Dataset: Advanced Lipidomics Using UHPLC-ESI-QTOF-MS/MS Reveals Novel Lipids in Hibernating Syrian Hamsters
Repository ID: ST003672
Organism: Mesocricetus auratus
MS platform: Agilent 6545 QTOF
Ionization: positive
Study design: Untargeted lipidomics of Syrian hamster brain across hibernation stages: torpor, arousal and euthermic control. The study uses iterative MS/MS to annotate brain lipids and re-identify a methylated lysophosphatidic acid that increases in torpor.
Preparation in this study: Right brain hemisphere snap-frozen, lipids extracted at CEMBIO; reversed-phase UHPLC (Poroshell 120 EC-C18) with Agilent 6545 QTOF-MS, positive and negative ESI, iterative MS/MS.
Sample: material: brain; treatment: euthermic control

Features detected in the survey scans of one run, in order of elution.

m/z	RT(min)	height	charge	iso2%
185.167	16.51	7.7e2	-	-
1328.093	16.51	6.4e2	-	-
126.128	16.52	2.7e3	-	-
651.645	16.52	5.5e2	-	-
150.127	16.54	5.9e2	-	-
824.515	16.54	5.3e2	-	-
318.279	16.56	9.3e2	-	-
392.355	16.56	5.3e2	-	-
586.460	16.57	7.0e2	-	-
179.035	16.57	5.9e2	-	-
157.974	16.57	5.5e2	-	-
383.028	16.59	5.3e2	-	-
270.315	16.61	5.9e2	-	-
151.123	16.61	5.8e2	-	-
399.235	16.61	5.3e2	-	-
296.295	16.62	8.4e2	-	-
765.577	16.62	8.2e2	-	-
333.299	16.64	9.0e2	-	-
320.294	16.64	6.5e2	-	-
109.076	16.64	5.8e2	-	-
169.134	16.66	1.0e3	-	-
221.117	16.66	6.2e2	-	-
585.444	16.66	5.4e2	-	-
389.259	16.67	9.3e2	-	-
794.977	16.67	6.2e2	-	-
759.650	16.67	5.7e2	-	-
1027.937	16.71	1.9e3	1	37
433.284	16.71	8.1e2	-	-
177.014	16.71	6.5e2	-	-
123.092	16.71	6.2e2	-	-
226.990	16.72	1.3e3	-	-
313.024	16.72	1.1e3	-	-
986.912	16.72	7.2e2	1	-
528.436	16.72	6.1e2	-	-
295.011	16.74	2.6e3	-	-
476.307	16.76	2.3e3	-	-
395.356	16.76	1.1e3	-	-
1053.952	16.76	9.8e2	1	-
184.134	16.76	5.6e2	-	-
699.018	16.76	5.6e2	-	-
279.159	16.77	6.2e2	-	-
117.147	16.79	8.8e2	-	-
186.995	16.81	3.1e3	-	-
391.351	16.81	2.0e3	-	-
284.179	16.81	6.9e2	-	-
271.001	16.81	6.2e2	-	-
689.523	16.81	5.4e2	-	-
126.111	16.82	3.0e3	-	-
594.982	16.82	7.1e2	-	-
343.131	16.82	5.6e2	-	-
1001.921	16.84	3.1e3	-	-
388.254	16.84	3.0e3	-	-
525.015	16.84	6.3e2	-	-
613.476	16.84	6.2e2	-	-
528.431	16.84	5.3e2	-	-
960.894	16.86	1.2e3	-	-
981.824	16.86	7.2e2	-	-
326.378	16.87	4.3e3	-	-
522.953	16.87	6.9e2	-	-
144.102	16.87	6.4e2	-	-
240.154	16.87	6.3e2	-	-
1002.925	16.89	2.0e3	1	-
494.566	16.89	6.5e2	-	-
227.217	16.89	5.9e2	-	-
934.881	16.89	5.6e2	-	-
913.819	16.91	3.3e3	1	33
975.905	16.91	1.3e3	1	-
699.595	16.91	5.7e2	-	-
616.461	16.91	5.6e2	-	-
929.793	16.92	4.1e3	1	26
329.019	16.92	7.0e2	-	-
396.960	16.92	5.5e2	-	-
277.146	16.92	5.5e2	-	-
477.368	16.94	8.0e2	-	-
338.255	16.94	7.6e2	-	-
465.332	16.94	6.5e2	-	-
256.300	16.94	5.3e2	-	-
179.036	16.96	6.2e2	-	-
632.996	16.96	5.5e2	-	-
440.384	16.96	5.4e2	-	-
550.628	16.97	6.8e2	-	-
300.289	16.99	5.9e2	-	-
1276.077	17.01	2.4e3	1	43
575.469	17.01	8.2e2	-	-
1250.060	17.01	5.7e2	1	-
1235.048	17.01	5.3e2	1	-
251.185	17.02	6.3e2	-	-
311.183	17.02	6.0e2	-	-
383.028	17.02	5.7e2	-	-
151.123	17.04	6.6e2	-	-
416.373	17.04	6.1e2	-	-
192.138	17.04	6.0e2	-	-
613.476	17.04	5.9e2	-	-
935.881	17.04	5.9e2	-	-
673.529	17.04	5.8e2	-	-
332.331	17.06	4.9e3	-	-
444.308	17.06	7.0e2	-	-
177.014	17.06	5.7e2	-	-
159.000	17.07	1.5e3	-	-
159.037	17.07	1.4e3	-	-
